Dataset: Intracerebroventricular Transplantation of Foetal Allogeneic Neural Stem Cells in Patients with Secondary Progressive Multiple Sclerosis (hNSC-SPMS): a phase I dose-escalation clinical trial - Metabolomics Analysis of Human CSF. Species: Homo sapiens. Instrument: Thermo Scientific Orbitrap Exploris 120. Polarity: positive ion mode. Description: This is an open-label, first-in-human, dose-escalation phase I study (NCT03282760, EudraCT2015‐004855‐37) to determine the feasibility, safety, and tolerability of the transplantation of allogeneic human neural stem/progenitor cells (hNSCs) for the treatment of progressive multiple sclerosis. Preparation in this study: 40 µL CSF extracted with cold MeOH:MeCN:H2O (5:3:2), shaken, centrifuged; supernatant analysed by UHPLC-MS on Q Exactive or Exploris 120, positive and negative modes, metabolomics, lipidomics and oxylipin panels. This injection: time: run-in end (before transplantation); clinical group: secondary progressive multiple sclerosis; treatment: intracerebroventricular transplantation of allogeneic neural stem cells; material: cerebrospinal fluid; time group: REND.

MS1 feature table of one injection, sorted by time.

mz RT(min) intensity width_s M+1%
521.1356 3.74 7.1e5 4 -
248.0589 3.74 6.1e5 2 -
725.1632 3.74 5.8e5 3 -
429.0889 3.74 5.2e5 3 -
331.2843 3.74 5.1e5 1 -
389.1119 3.74 4.8e5 4 39
917.1646 3.74 4.6e5 5 80
322.0778 3.74 3.7e5 3 -
313.2737 3.74 3.1e5 3 -
790.2461 3.74 2.9e5 2 60
359.0284 3.74 2.8e5 4 -
871.1587 3.74 2.4e5 3 33
382.0446 3.74 2.1e5 4 -
224.0633 3.74 1.7e5 3 -
505.1050 3.74 1.6e5 3 -
299.0794 3.74 1.5e5 4 -
523.1333 3.74 1.0e5 4 -
301.0587 3.74 7.3e4 4 -
766.1629 3.74 3.3e5 4 -
174.1277 3.74 2.0e5 24 -
79.0291 3.74 1.4e5 4 -
752.1443 3.74 1.3e5 2 -
100.1123 3.74 7.1e4 4 -
849.1758 3.75 5.1e5 5 76
765.1588 3.75 2.0e5 4 -
300.0611 3.75 1.3e5 4 -
82.0482 3.75 1.2e5 2 -
431.0860 3.75 9.9e4 4 -
669.1565 3.75 6.7e5 2 50
780.1929 3.75 5.0e5 2 -
919.1605 3.75 3.5e5 5 -
110.5219 3.75 1.4e5 1 -
746.1538 3.75 1.3e5 2 -
873.1550 3.75 8.9e4 5 -
808.2633 3.76 1.9e5 3 42
808.2242 3.76 9.5e4 1 -
111.0204 3.76 2.1e5 2 -
745.1538 3.76 1.1e5 3 -
127.0867 3.77 1.1e5 3 -
229.1410 3.77 7.8e4 3 -
610.1847 3.77 3.3e5 3 36
141.1023 3.77 1.8e5 3 -
261.1309 3.77 1.7e5 3 -
105.9537 3.77 1.7e5 3 -
827.2435 3.77 1.3e5 1 -
217.1047 3.77 1.0e5 16 -
319.2244 3.77 7.1e4 2 -
335.2193 3.77 7.0e4 1 -
305.1571 3.77 4.9e4 2 -
541.1214 3.78 3.4e5 2 27
536.1653 3.78 2.8e5 3 57
880.8259 3.78 2.5e5 2 -
135.0029 3.78 2.3e5 2 -
422.8820 3.78 1.7e5 1 -
270.9777 3.78 1.2e5 3 -
817.2797 3.78 1.2e5 2 -
818.2576 3.78 1.2e5 1 -
383.2041 3.78 8.1e4 4 -
598.8484 3.78 7.6e4 1 -
291.1930 3.78 7.3e4 2 -
854.8281 3.78 6.3e4 2 -
307.1881 3.78 5.8e4 2 -
693.1529 3.78 5.3e4 1 -
420.8851 3.78 5.0e5 2 -
488.8726 3.78 4.6e5 2 -
352.8976 3.78 4.2e5 1 -
69.0447 3.78 3.4e5 4 -
556.8603 3.78 3.3e5 2 -
692.8344 3.78 2.9e5 1 -
624.8478 3.78 2.8e5 2 -
974.8146 3.78 2.8e5 1 -
218.9198 3.78 2.3e5 2 -
760.8235 3.78 2.2e5 1 -
948.8139 3.78 2.0e5 1 -
828.8111 3.78 1.5e5 1 -
490.8694 3.78 1.4e5 2 -
105.0425 3.78 1.3e5 3 -
284.9103 3.78 1.3e5 1 -
353.2664 3.78 1.2e5 1 -
812.8388 3.78 1.2e5 2 -
839.3403 3.78 1.2e5 1 156
757.8501 3.78 1.2e5 1 -
293.2088 3.78 9.3e4 2 -
558.8569 3.78 9.2e4 1 -
855.2077 3.78 8.4e4 2 -
820.2564 3.78 5.4e4 1 -
707.1698 3.79 5.3e5 3 66
744.8527 3.79 4.3e5 2 -
676.8647 3.79 3.5e5 2 -
872.8321 3.79 2.9e5 1 21
940.8205 3.79 2.7e5 1 -
411.0938 3.79 2.6e5 2 -
736.8575 3.79 2.0e5 1 -
808.5839 3.79 1.9e5 2 46
893.8274 3.79 1.7e5 1 -
791.8459 3.79 1.4e5 1 -
961.8139 3.79 1.4e5 1 -
80.9479 3.79 1.0e5 1 -
549.8605 3.79 1.0e5 2 -
321.2400 3.79 6.7e4 2 -
